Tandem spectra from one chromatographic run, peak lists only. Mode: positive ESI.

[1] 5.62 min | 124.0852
124.086 100
124.040 32
123.092 5

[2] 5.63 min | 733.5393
716.518 100
117.087 98
233.177 62
638.881 58
690.992 57
310.221 53
439.480 51
715.552 51
99.079 47
722.201 47
315.014 45
716.574 45
97.065 43
175.128 41

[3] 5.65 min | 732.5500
732.551 100
190.980 22
547.946 16
233.177 15
461.023 15
593.331 14
327.152 13
229.017 12
162.044 12
521.035 12
659.330 12
175.129 11
561.352 10
634.239 10

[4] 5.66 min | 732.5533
646.767 100
175.129 72
692.500 72
407.309 70
467.230 67
136.926 63
678.815 53
714.759 51
383.263 49
609.242 49
671.919 44
186.120 42
329.191 40
336.193 40

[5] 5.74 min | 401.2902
401.290 100
336.991 18
373.963 17
140.998 11
387.010 11
134.968 10
371.687 10
374.953 10
395.980 9
261.986 9
358.009 9
191.908 8
254.920 8
284.794 8

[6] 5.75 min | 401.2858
401.288 100
115.958 16
399.263 12
197.079 10
299.159 10
399.235 10
394.304 9
366.981 9
309.083 8
325.968 8
367.979 8
379.000 7
355.950 7
331.949 6

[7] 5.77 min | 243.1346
202.866 100
81.068 94
113.131 78
227.081 72
159.006 50
179.054 50
225.217 50

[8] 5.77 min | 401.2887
115.958 100
356.997 63
372.652 47
248.924 46
113.963 40
209.948 38
246.923 38
133.084 37
378.009 36
255.127 35
101.072 33
355.997 32
116.003 28
244.884 28

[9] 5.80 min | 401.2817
401.286 100
377.000 14
310.030 13
115.958 10
399.236 9
355.153 7
387.007 7
113.957 7
161.000 7
378.002 7
125.128 7
366.990 7
251.091 6
265.939 6

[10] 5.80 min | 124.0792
105.006 100
106.068 29

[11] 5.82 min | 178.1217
178.121 100
119.049 13
96.080 8
169.986 6
91.051 6
136.930 4

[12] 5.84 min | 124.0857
124.085 100
102.947 2

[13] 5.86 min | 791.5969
168.037 100
774.555 47
205.036 44
133.081 43
151.113 39
132.961 34
117.090 31
271.089 31
111.119 27
177.015 27
609.008 27
505.119 26
639.538 25
471.012 24

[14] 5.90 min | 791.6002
791.589 100
773.574 57
117.089 54
118.093 51
675.016 40
342.005 38
455.434 38
147.002 37
373.714 37
81.069 35
317.111 35
557.026 35
349.201 33
492.138 33

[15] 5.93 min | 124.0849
124.085 100
84.043 8
107.058 7
83.058 5

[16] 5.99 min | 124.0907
83.057 100
109.942 81

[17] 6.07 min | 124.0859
124.086 100
84.056 2

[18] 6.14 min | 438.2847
438.286 100
98.985 20
186.121 12
304.296 12
136.058 9
435.668 9
391.012 8
225.041 7
391.064 7
398.205 7
372.453 7
176.974 6
128.949 6
231.988 6

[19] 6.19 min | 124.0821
124.085 100
84.041 6
83.061 6

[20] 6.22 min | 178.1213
178.120 100
119.049 14
121.028 5
128.949 4

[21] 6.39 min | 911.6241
911.633 100
907.690 9
287.160 7
908.672 6
309.223 5
204.082 4
817.517 4
233.176 4
793.987 4
619.965 4
865.800 4
891.630 4
705.975 4
795.556 4

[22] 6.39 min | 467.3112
467.309 100
203.015 17
117.068 12
369.272 9
447.188 8
215.992 7
175.135 7
209.000 6
323.290 6
263.997 6
450.241 6
464.885 6
336.814 5
462.539 5

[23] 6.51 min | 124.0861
124.086 100
123.092 10
124.036 8
123.067 5

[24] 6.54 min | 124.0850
124.085 100
107.060 2

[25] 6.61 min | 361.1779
361.176 100
359.254 13
276.942 7
133.028 6
127.142 5
223.015 5
342.248 5
211.959 5
119.013 5
124.085 5
146.023 5
342.974 5
113.094 4
342.868 4

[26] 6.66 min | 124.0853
124.086 100
83.061 6
113.965 3

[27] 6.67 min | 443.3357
443.332 100
117.086 14
243.102 10
175.134 10
179.136 9
414.829 8
441.030 8
131.083 7
326.975 7
400.861 6
401.054 6
397.177 5

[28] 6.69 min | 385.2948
385.289 100
376.821 13
184.073 9
276.161 9
82.945 9
258.114 7
250.258 7
79.054 7
187.001 6
178.170 6
282.875 5
289.027 5
324.247 5
383.311 5

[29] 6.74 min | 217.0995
217.101 100
130.043 10
135.926 9
176.968 7
160.073 7
176.090 7

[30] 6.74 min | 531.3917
208.982 100
496.323 64
177.104 60
229.931 58
258.923 52
281.822 48
524.103 48
368.261 46
395.164 46
387.197 44
436.032 44
529.368 42
213.019 38
328.221 38

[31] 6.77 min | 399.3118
399.307 100
348.006 13
377.001 12
338.139 11
203.085 9
251.942 8
313.206 8
332.780 8
95.084 8
189.043 7
343.225 7
380.335 7
173.961 6
397.252 6

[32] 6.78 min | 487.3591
487.360 100
221.151 6
340.958 5
467.399 5
481.848 4
368.189 4
381.185 3
117.087 3
340.130 3
340.180 3
155.015 3
423.865 3
229.988 3

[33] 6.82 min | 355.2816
355.279 100
331.298 13
313.294 10
113.076 7
349.315 6
251.275 5
353.228 5
351.936 4
77.004 4
332.306 4
332.327 4
75.025 3
151.134 3
338.232 3

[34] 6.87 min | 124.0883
124.086 100
123.088 12
124.039 6
124.221 2

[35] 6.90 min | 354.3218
331.301 100
354.320 51
77.005 34
332.301 26
113.078 25
313.291 23
99.060 21
79.951 20
325.244 18
117.072 16
281.211 15
147.085 13
145.110 12
333.313 11

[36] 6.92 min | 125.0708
85.050 100

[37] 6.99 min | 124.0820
124.085 100
83.062 3

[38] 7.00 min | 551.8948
85.101 100
547.698 100
254.050 79
175.129 68
244.167 68
406.983 66
255.175 63
379.216 63
472.240 63
503.147 63
504.802 61
156.092 55
355.079 53
371.224 53

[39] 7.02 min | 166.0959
166.097 100
124.087 98
139.078 7
154.064 7
125.090 6
148.076 5

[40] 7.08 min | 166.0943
166.098 100
124.084 44
149.070 4
82.026 4
123.121 4

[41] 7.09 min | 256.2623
256.260 100
195.118 11
247.270 8
80.945 7
238.137 7
118.938 6
96.920 6
173.088 6

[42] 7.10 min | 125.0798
83.059 100

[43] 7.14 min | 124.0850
124.086 100
83.061 6

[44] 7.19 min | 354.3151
331.300 100
354.320 93
338.342 40
313.290 28
117.075 24
332.310 22
121.068 20
95.012 17
314.294 13
111.064 12
103.058 12
135.114 11
143.072 11
129.065 11

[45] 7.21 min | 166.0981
166.097 100
124.085 78
125.091 8
149.068 6
84.044 6
126.066 5

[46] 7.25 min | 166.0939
124.085 100
166.096 47
149.090 6
150.064 6
151.005 5
83.060 5
125.063 5
138.105 5

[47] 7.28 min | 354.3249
331.300 100
313.288 26
332.306 24
147.083 19
121.063 17
333.302 15
75.024 14
131.093 13
338.346 12
125.130 12
265.275 11
221.170 11
99.058 10
295.290 10

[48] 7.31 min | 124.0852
124.086 100
84.043 3
83.060 2

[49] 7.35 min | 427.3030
427.302 100
325.680 14
284.812 13
229.138 8
362.019 7
336.316 6
425.290 6
205.192 5
208.802 5

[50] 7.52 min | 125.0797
125.082 100
84.040 17
98.059 14

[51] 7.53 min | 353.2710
331.302 100
313.292 29
353.269 12
75.024 10
125.131 9
147.082 9
220.819 8
332.305 8
131.090 8
331.240 7
135.080 6
113.078 5
143.085 5
151.144 5

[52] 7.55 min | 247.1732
124.084 100
130.064 10
148.082 10
165.118 7
174.091 7
229.100 7
245.135 6

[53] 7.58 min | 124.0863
124.086 100
83.059 4

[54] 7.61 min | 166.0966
166.096 100
124.084 60
125.070 10
84.041 10
107.065 9
148.083 8
146.154 8
121.064 7
123.095 7
149.069 6

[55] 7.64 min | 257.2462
257.243 100
97.063 14
237.213 13
103.075 11
149.132 9
135.121 9
117.090 8
89.043 8
103.057 7
133.078 7
89.060 7
127.151 7
83.050 6
85.101 6

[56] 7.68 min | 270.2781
270.275 100
85.100 17
251.204 9
172.163 8
235.174 6
255.174 6
251.259 5
230.096 5
135.002 4

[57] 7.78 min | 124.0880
124.086 100
83.059 1
81.063 1

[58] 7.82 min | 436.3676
98.982 100
267.176 17
195.000 11
312.721 9
133.084 9
100.987 6
391.348 6
185.187 4

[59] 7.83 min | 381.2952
381.300 100
242.167 12
85.099 11
290.717 11
216.204 8
220.125 7
278.147 7
256.093 6
336.143 6
338.312 6

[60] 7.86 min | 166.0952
166.095 100
124.085 65
148.085 6
125.088 5

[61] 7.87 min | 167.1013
124.084 100
125.076 14
150.098 10
85.042 9
150.061 9
151.010 8
124.062 7
107.050 7

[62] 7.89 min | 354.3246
331.299 100
354.323 40
313.300 33
332.303 20
77.005 19
131.087 19
135.070 17
349.306 13
85.044 12
95.014 10
107.050 10
260.224 8
97.102 8
267.255 8

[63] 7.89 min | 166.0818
124.085 100
125.075 7
83.060 6
84.046 4
152.961 4

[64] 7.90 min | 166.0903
124.085 100
149.079 10
151.992 6
125.070 6
148.075 5
150.076 4
83.058 4
125.113 4
126.106 3
142.967 3

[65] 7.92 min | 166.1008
166.098 100
124.084 92
148.087 10
125.082 10
107.068 7
84.046 7
151.008 5
125.068 5
149.069 5

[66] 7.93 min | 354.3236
331.303 100
354.321 66
332.298 27
313.287 27
75.025 24
148.083 13
141.108 13
276.112 13
129.067 12
295.273 12
99.061 10
215.181 10
199.181 8
246.233 8

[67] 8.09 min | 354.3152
354.318 100
331.301 74
332.312 32
313.291 22
333.300 13
349.304 13
131.090 13
183.152 11
125.061 10
117.073 9
324.311 9
145.103 9
227.129 9
334.242 8

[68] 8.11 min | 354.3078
331.303 100
313.288 24
77.003 15
332.307 13
145.107 13
349.313 12
117.073 10
333.309 10
147.084 9
314.296 8
350.321 8
85.098 6
96.053 6
107.050 6

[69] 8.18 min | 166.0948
166.097 100
124.085 74
125.088 14
84.042 7
148.089 7

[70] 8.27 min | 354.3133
331.306 100
354.316 56
332.304 32
89.041 16
313.295 16
295.279 15
145.103 15
117.071 13
113.075 13
183.172 12
131.090 11
331.269 10
259.212 9
314.300 9

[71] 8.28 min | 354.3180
331.300 100
354.317 48
313.287 36
332.303 24
147.086 23
131.087 14
314.293 13
99.060 12
117.071 11
349.321 10
239.217 7
333.307 6
83.083 5
103.056 5

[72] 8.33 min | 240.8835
85.100 100
225.087 91
159.066 88
118.050 84
224.177 62

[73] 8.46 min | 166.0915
124.087 100
150.071 18
125.079 9
84.044 7
123.078 7
137.093 6
126.134 6
85.038 5

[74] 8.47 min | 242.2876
85.102 100
202.127 61
224.173 39

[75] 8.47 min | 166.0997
124.085 100
125.069 13
83.062 11
122.076 8
148.089 8
108.061 6
123.090 6

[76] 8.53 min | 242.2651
85.099 100
214.167 43
231.875 43

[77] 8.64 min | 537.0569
282.278 100
117.092 52
137.106 20
299.309 19
175.134 19
81.029 18
244.172 17
89.058 16
281.292 15
155.809 15
375.077 15
102.092 14
99.042 14
233.177 13

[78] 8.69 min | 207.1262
148.088 100
165.111 87
124.085 46
166.094 34
167.096 32
94.069 29
188.043 26
83.058 25
118.079 21
123.040 18
149.063 16

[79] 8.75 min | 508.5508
508.545 100
505.321 18
159.951 12
386.175 10
99.081 9
190.901 9
471.257 8
357.120 8
110.072 7
175.130 7
169.025 6
282.282 6
487.413 6
256.266 6

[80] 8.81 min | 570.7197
570.723 100
568.595 13
152.009 12
507.366 10
259.960 9
139.075 8
429.277 8
435.137 8
333.134 8
148.013 7
282.280 7
411.050 7
175.132 6
329.192 6

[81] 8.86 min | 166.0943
166.097 100
124.086 52
85.044 3
149.079 3
125.071 3
84.043 3
98.061 2
83.061 2
123.077 2
150.059 2
124.990 2
142.966 1
124.044 1
125.090 1

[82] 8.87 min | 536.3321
282.279 100
477.288 33
421.228 31
365.165 28
309.103 26
253.039 24
283.280 15
99.011 14
85.100 11
310.260 11
81.030 10
515.421 10
499.277 9
311.162 9

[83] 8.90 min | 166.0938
166.096 100
124.085 55
84.045 7
149.074 7
83.057 6
125.071 4
107.062 4
80.064 4
148.085 3

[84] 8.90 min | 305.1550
305.156 100
303.134 20
163.913 10
290.130 9
212.228 8
147.032 8
262.824 8
303.067 8
91.055 7
180.919 6

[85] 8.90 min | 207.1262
207.123 100
165.113 63
150.066 13
148.086 11
147.050 7
139.110 7
167.097 5
124.083 5
166.096 5
137.068 4
190.076 4
164.115 4

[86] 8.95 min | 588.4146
558.013 100
586.052 89
585.132 58
244.164 55
109.115 53
247.827 43
545.512 39
117.089 36
209.122 36
246.988 36
248.167 36
125.023 35
423.070 35
164.959 32

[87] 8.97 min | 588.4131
586.040 100
558.018 90
216.822 75
373.963 62
225.905 59
195.101 56
159.136 54
186.121 53
267.942 51
215.086 49
531.243 49
244.926 46
310.318 44
585.571 44

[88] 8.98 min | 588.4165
586.047 100
175.131 43
215.143 43
531.252 29
532.253 25
117.093 24
387.237 23
124.088 22
186.122 22
531.353 21
281.169 19
309.314 19
382.735 19
320.152 19

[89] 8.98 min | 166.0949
166.096 100
124.086 50
125.068 4
125.091 3
148.082 3
121.102 2
126.075 1
150.067 1
151.047 1

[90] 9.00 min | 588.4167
586.046 100
175.134 86
117.088 62
195.157 49
558.010 45
101.097 43
81.031 42
513.419 41
169.032 39
267.168 37
187.074 36
273.184 34
458.297 34
168.038 32

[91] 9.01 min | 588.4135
586.049 100
267.173 42
558.014 33
546.112 27
254.054 26
306.206 26
281.131 25
251.099 24
151.149 23
173.113 23
559.080 23
133.085 22
376.219 21
289.817 20

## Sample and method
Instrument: maXis
Study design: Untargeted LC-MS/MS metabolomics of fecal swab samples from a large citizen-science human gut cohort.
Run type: blank
Study: AmericanGut3K dataset
